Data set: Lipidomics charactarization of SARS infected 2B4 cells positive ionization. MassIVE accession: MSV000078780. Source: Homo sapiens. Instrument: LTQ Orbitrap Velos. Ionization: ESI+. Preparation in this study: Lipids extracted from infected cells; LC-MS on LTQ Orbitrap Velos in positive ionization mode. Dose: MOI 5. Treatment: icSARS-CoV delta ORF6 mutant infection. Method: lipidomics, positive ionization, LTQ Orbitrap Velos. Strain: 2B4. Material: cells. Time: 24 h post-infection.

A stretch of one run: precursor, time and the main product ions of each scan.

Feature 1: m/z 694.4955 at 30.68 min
183.9980:28 184.9927:4 309.2427:17 311.2666:14 319.2607:9 337.2886:23 514.4770:11 532.5672:6 607.4070:100 638.4250:28 659.5605:5 675.9229:6 676.5565:29 677.5012:10

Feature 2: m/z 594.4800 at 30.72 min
184.0330:19 270.2887:4 288.2417:15 298.2830:42 299.2739:38 300.2898:7 304.3254:4 321.1484:6 322.2672:5 340.1150:7 453.4311:11 509.4604:42 520.4243:5 534.4927:12 535.4980:4 538.4105:26 558.5212:7 559.4213:4 575.5386:23 576.4650:100 577.3870:57 585.6454:13

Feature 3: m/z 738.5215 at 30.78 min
184.0001:93 185.0248:18 186.0584:6 263.2529:8 265.2548:7 283.2691:6 301.2393:6 361.3087:5 364.1961:35 375.2851:100 378.2809:12 401.1740:5 439.3245:5 465.4236:7 467.4943:11 475.4118:11 493.4464:4 495.4902:10 498.3195:8 521.5346:6 549.5295:5 553.5430:8 580.6228:5 597.5070:63 602.6183:5 603.5929:7 640.6039:7 677.6748:4 679.4803:9 682.5295:11 702.6145:6 703.6514:9 720.5084:90 721.3979:22 721.9998:4

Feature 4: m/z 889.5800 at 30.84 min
282.9922:28 283.9943:12 284.9775:8 505.1912:33 583.4526:4 589.5107:5 590.5591:11 591.6635:5 604.5807:6 605.4219:5 606.6523:8 607.6206:17 627.6440:17 628.5225:18 629.5898:100 647.5997:5 704.6388:8 774.6100:5 777.6927:4 802.5866:5 854.6447:5 871.5959:46 872.6698:43

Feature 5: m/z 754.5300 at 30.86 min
184.0177:100 185.0041:29 186.0267:10 481.3241:7 495.5340:5 509.4612:6 613.5784:13 695.4847:11 736.5643:12 737.5038:4

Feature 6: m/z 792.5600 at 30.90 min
605.6343:14 606.6424:19 607.5909:100

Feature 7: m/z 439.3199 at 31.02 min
233.1309:14 327.0692:22 382.2802:9 383.2390:100 384.1399:5 420.3974:7 421.3361:28 422.3735:4

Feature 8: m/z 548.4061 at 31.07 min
219.1441:11 270.2596:45 305.1761:6 376.4030:4 394.4216:35 492.4126:4 530.4235:100

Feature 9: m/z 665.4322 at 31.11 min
443.2994:5 553.3630:4 591.4229:13 609.3944:46 647.4936:100

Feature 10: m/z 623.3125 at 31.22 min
267.2306:61 321.9793:29 511.2849:9 567.3309:81 606.2266:100

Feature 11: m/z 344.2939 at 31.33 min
106.0987:2 147.1337:2 175.0325:2 233.2167:2 240.2835:1 241.2553:4 245.2814:2 246.1138:2 257.2921:2 270.3244:4 273.3235:1 283.2989:4 284.3361:3 286.2807:2 287.3062:5 288.2711:26 289.1520:2 298.3125:16 301.2687:2 302.1239:2 309.2325:2 311.2866:1 325.2953:10 326.2252:26 327.1818:33 328.1971:4 329.3553:26 330.3051:16 344.2969:100

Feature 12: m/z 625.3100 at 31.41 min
267.2242:34 268.2128:12 269.2186:19 321.9984:8 323.0202:5 323.9861:18 339.2706:35 341.2891:17 533.4049:4 568.3408:21 569.3530:33 606.8449:4 607.6674:20 608.3047:100

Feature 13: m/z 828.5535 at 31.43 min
183.9974:58 627.5509:5 628.5714:10 629.5776:100 643.6012:31 741.5137:5 810.6315:19

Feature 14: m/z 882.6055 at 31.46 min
135.9091:5 164.0484:5 184.0732:100 237.9441:4 265.9115:4 283.0186:27 359.4043:6 372.4347:6 571.3749:6 666.4865:6 669.0185:6 688.4714:5 689.7551:5 795.4913:9 882.5961:33

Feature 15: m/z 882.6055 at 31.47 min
184.0551:13 283.0216:28 286.9047:12 537.5909:7 557.6076:9 558.6229:7 578.1400:7 580.5182:8 599.5231:19 600.5385:22 601.5394:6 603.5316:5 608.7104:7 609.7432:9 611.4304:6 621.6886:15 622.6042:95 625.5931:12 627.5512:15 661.4615:6 683.6400:21 722.9633:6 723.5781:10 750.8935:5 752.5918:12 777.2558:9 779.7502:17 795.5742:46 796.6254:6 822.6004:8 836.7689:9 846.6001:11 847.5773:22 864.5956:100 865.7704:17 872.8559:9

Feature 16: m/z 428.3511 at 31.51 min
243.0491:20 288.3448:16 299.0506:88 309.2158:5 311.2745:5 341.0733:5 355.0621:100 410.4165:13 411.2848:21

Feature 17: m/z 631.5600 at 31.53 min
265.1905:7 267.2042:8 273.2170:9 291.2353:12 293.2388:8 341.2748:100 342.2763:22 343.2917:9 345.2579:6 346.2822:8 347.2520:18 557.6564:7 575.3934:8 613.5354:11

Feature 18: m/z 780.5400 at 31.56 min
184.0477:100 185.0135:23 186.0413:8 507.5344:5 509.4783:13 521.5085:5 523.5791:4 537.4244:6 593.3688:7 621.4999:7 622.4589:7 639.6403:16 650.4987:8 762.5761:24 763.6035:4

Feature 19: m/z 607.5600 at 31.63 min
247.1837:6 248.1898:6 265.1990:31 266.1994:32 267.1923:19 268.2209:12 321.2571:5 322.2404:8 495.2764:12 532.5348:8 533.5060:4 550.6801:4 551.3364:100 589.4905:6 607.5654:40

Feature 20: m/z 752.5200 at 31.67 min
184.0222:100 392.3002:8 496.2154:8 497.3586:13 498.3584:14 611.5624:6 734.6070:11

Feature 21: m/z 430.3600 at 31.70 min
244.1579:9 245.2000:6 300.2324:35 301.1579:37 311.2855:100 318.7926:6 320.9102:11 341.9998:11 354.8702:9 356.1106:40 357.1386:66 412.3748:45 413.2479:29

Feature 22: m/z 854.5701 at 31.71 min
184.0032:100 570.4376:4 580.5484:5 591.4541:5 655.5912:83 669.5789:9 835.6750:7 836.6757:28

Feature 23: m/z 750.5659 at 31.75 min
184.0410:22 478.3623:15 496.3539:100 497.0255:4 732.5696:8

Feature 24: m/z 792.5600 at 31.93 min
605.5823:13 606.6125:19 607.5659:100

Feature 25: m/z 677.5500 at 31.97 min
184.0236:100 185.0209:35 186.1059:17 621.4786:5 659.5866:22

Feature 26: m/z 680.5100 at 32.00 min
184.0182:100 185.0047:29 186.0113:11 624.4266:7

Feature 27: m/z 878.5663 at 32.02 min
183.9989:100 536.5372:7 550.3198:5 568.3784:6 577.5870:16 578.5610:22 579.6233:19 603.6088:5 604.6038:9 605.6438:13 860.6749:36 861.7831:8

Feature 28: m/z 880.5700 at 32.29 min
184.0438:100 185.0846:20 186.0674:11 537.5287:5 551.4431:5 578.5870:5 579.5740:9 581.5925:5 606.7272:5 607.6408:7 681.6510:17 695.6365:7 771.7490:5 793.6096:14 821.6611:4 862.6056:57

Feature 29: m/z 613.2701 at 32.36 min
239.1985:50 339.9965:18 596.2066:100

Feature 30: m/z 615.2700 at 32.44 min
239.1911:36 240.3002:9 241.2317:9 341.1958:7 341.9942:11 596.7603:7 597.6369:18 598.2450:100

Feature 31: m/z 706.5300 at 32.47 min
184.0126:100 184.9919:20 186.0043:8 339.9769:18 349.3226:12 524.0675:4 538.2682:4 552.1936:5 566.2357:4 580.3001:5 594.1984:6 608.2527:5 650.4093:7

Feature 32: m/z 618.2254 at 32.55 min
240.2772:7 241.2519:10 259.2631:10 264.2393:9 265.2422:10 277.2655:12 279.2777:14 280.1390:24 281.1566:11 283.2898:7 316.3275:10 333.3250:11 335.2380:7 339.2518:10 341.2768:100 342.3028:19 343.2154:8 344.1176:7 470.3956:6 477.4936:13 520.6043:10 543.5525:7 557.6919:11 558.5377:12 559.6057:9 561.3584:22 562.3856:67 572.5083:7 573.6621:7 575.4783:7 582.6235:28 583.5135:10 599.5703:63 600.4885:95 601.3333:64 609.1172:17

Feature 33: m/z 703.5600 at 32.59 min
183.9936:100 184.9757:26 186.0531:8 685.5991:18

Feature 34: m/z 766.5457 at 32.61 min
184.0227:100 403.2692:6 625.5452:34 748.5282:14 749.5457:5

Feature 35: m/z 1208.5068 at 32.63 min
262.0905:17 312.3157:20 352.1960:20 365.2787:14 393.4399:17 529.6546:50 581.2167:29 671.4761:30 688.5582:17 699.6142:32 729.1125:13 731.6071:39 865.6184:35 875.0406:30 886.9078:46 893.4125:100 909.9999:25 912.5148:36 921.7512:17 922.8076:23 967.4548:25 988.9489:15 1040.0829:22 1061.7583:53 1079.6239:25 1083.7810:36 1102.0443:20 1104.2799:42 1119.8915:29 1131.8390:22 1135.7719:76 1152.8397:53 1158.3369:36 1172.8942:31 1189.8817:30 1191.2589:23

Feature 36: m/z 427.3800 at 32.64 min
111.0022:4 129.0096:13 185.0636:54 203.0688:19 269.1640:89 287.1669:17 297.1299:29 315.2129:100 371.2220:4 409.3558:5

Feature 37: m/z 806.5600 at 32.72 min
184.0269:100 184.9925:18 186.0130:4 606.5952:7 607.6140:26 621.5804:6 788.6805:8

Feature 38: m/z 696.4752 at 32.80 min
262.2128:6 504.4853:6 516.4997:100 518.5053:11 534.5011:38 640.4109:16 678.4963:4 679.4642:30

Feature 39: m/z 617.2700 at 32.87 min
239.2502:9 240.1952:14 241.1920:17 341.3317:16 342.1646:9 343.0509:6 343.9616:4 573.2374:4 598.6052:5 600.1536:100

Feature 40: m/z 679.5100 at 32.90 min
184.0199:89 184.9808:18 567.3509:16 623.4108:100 624.0743:4 661.4829:5
